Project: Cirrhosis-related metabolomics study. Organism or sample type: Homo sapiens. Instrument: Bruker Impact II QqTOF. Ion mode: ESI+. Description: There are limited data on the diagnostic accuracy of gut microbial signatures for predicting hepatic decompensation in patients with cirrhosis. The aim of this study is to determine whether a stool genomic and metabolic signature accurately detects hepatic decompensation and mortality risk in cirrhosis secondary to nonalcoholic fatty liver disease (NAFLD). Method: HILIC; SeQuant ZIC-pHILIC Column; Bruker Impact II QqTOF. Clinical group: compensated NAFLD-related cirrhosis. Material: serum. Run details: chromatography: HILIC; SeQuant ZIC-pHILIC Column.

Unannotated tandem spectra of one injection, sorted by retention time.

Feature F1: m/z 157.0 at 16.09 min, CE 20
strong (>30%): 110.1
medium (5-30%): 83.1 93.0 99.0

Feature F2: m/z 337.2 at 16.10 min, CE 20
strong (>30%): 191.1 337.2

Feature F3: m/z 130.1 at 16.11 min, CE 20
strong (>30%): 84.1
medium (5-30%): 85.1 130.1

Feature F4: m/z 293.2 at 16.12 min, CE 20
strong (>30%): 130.1 147.1
medium (5-30%): 84.1 148.1

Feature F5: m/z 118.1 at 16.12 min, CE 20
strong (>30%): 118.1

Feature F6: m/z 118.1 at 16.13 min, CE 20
strong (>30%): 118.1

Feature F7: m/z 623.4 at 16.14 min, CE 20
strong (>30%): 147.1 331.2 477.3

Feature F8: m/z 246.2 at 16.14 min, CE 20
strong (>30%): 246.2

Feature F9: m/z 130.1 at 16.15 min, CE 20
strong (>30%): 84.1
medium (5-30%): 85.1 130.1

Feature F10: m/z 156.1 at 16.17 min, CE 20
strong (>30%): 110.1

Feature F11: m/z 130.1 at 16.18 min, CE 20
strong (>30%): 84.1
medium (5-30%): 85.1 130.1

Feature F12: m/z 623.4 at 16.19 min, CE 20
strong (>30%): 147.1 331.2 477.3

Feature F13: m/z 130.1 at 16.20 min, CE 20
strong (>30%): 84.1
medium (5-30%): 85.1 130.1

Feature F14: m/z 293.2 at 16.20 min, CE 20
strong (>30%): 130.1 147.1
medium (5-30%): 84.1 148.1

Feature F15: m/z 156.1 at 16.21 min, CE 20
strong (>30%): 110.1
medium (5-30%): 99.0

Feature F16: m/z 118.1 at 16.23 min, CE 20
strong (>30%): 118.1

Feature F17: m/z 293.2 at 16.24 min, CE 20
strong (>30%): 130.1 147.1
medium (5-30%): 84.1 148.1

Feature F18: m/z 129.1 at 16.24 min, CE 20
strong (>30%): 84.1
medium (5-30%): 85.1

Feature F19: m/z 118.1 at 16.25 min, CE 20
strong (>30%): 118.1

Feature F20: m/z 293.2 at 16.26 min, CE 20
strong (>30%): 130.1 147.1
medium (5-30%): 84.1 148.1

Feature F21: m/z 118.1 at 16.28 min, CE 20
strong (>30%): 118.1

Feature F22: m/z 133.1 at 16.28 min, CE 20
strong (>30%): 70.1 85.1

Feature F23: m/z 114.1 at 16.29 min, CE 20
strong (>30%): 70.1

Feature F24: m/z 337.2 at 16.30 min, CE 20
strong (>30%): 191.1 337.2
medium (5-30%): 70.1

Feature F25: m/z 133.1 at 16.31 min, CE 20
strong (>30%): 70.1 85.1

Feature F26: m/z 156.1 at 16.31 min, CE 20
strong (>30%): 110.1
medium (5-30%): 83.1 99.0

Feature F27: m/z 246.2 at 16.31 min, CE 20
strong (>30%): 106.1 246.2

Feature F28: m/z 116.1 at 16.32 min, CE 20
strong (>30%): 70.1

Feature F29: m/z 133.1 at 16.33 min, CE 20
strong (>30%): 70.1
medium (5-30%): 85.1 116.1

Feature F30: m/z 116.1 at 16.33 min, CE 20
strong (>30%): 70.1

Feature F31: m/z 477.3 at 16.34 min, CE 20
strong (>30%): 331.2

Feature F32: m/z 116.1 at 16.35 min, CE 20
strong (>30%): 70.1

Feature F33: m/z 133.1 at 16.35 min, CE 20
strong (>30%): 70.1
medium (5-30%): 116.1

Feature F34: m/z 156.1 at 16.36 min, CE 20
strong (>30%): 110.1
medium (5-30%): 83.1 99.0

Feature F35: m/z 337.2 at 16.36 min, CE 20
strong (>30%): 337.2
medium (5-30%): 70.1 191.1

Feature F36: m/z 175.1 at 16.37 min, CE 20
strong (>30%): 70.1 118.1

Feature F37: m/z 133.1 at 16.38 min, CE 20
strong (>30%): 70.1
medium (5-30%): 71.1 116.1

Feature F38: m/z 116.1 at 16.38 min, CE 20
strong (>30%): 70.1
medium (5-30%): 116.1

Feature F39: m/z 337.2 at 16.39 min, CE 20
strong (>30%): 337.2
medium (5-30%): 191.1

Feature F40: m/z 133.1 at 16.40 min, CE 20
strong (>30%): 70.1
medium (5-30%): 71.1 116.1

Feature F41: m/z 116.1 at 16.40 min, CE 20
strong (>30%): 70.1
medium (5-30%): 116.1

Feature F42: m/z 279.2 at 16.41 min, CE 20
strong (>30%): 116.1 133.1 147.1
medium (5-30%): 70.1 84.1 99.0 115.1 130.1 134.1

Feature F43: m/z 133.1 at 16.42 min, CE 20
strong (>30%): 70.1
medium (5-30%): 71.1 116.1

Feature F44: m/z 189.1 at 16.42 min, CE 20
strong (>30%): 84.1 144.1

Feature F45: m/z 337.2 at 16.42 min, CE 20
strong (>30%): 337.2
medium (5-30%): 70.1

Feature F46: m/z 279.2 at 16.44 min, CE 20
strong (>30%): 116.1 133.1 147.1
medium (5-30%): 70.1 84.1 99.0 115.1 130.1 134.1

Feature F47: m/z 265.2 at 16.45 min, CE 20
strong (>30%): 116.1 133.1
medium (5-30%): 70.1 115.1 118.1 134.1

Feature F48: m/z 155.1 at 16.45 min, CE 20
strong (>30%): 110.1

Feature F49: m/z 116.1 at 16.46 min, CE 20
strong (>30%): 70.1
medium (5-30%): 71.1 116.1

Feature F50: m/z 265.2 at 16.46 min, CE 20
strong (>30%): 116.1 133.1
medium (5-30%): 70.1 115.1
weak (<5%): 118.1

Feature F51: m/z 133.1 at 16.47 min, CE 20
strong (>30%): 70.1
medium (5-30%): 71.1 116.1

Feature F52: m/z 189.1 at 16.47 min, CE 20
strong (>30%): 84.1 144.1 189.1

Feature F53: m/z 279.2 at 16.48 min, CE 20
strong (>30%): 116.1 133.1 147.1
medium (5-30%): 70.1 84.1 99.0 115.1 117.1 130.1

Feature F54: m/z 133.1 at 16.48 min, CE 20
strong (>30%): 70.1
medium (5-30%): 116.1
weak (<5%): 71.1

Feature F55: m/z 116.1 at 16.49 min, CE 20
strong (>30%): 70.1
medium (5-30%): 116.1

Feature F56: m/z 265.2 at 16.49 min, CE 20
strong (>30%): 116.1 133.1
medium (5-30%): 70.1 115.1 134.1

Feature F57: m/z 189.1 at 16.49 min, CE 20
strong (>30%): 84.1 144.1 189.1

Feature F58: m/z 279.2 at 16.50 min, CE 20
strong (>30%): 116.1 133.1
medium (5-30%): 70.1 84.1 99.0 115.1 130.1 134.1 147.1

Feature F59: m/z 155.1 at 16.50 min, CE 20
strong (>30%): 110.1

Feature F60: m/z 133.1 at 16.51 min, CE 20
strong (>30%): 70.1
medium (5-30%): 116.1
weak (<5%): 71.1
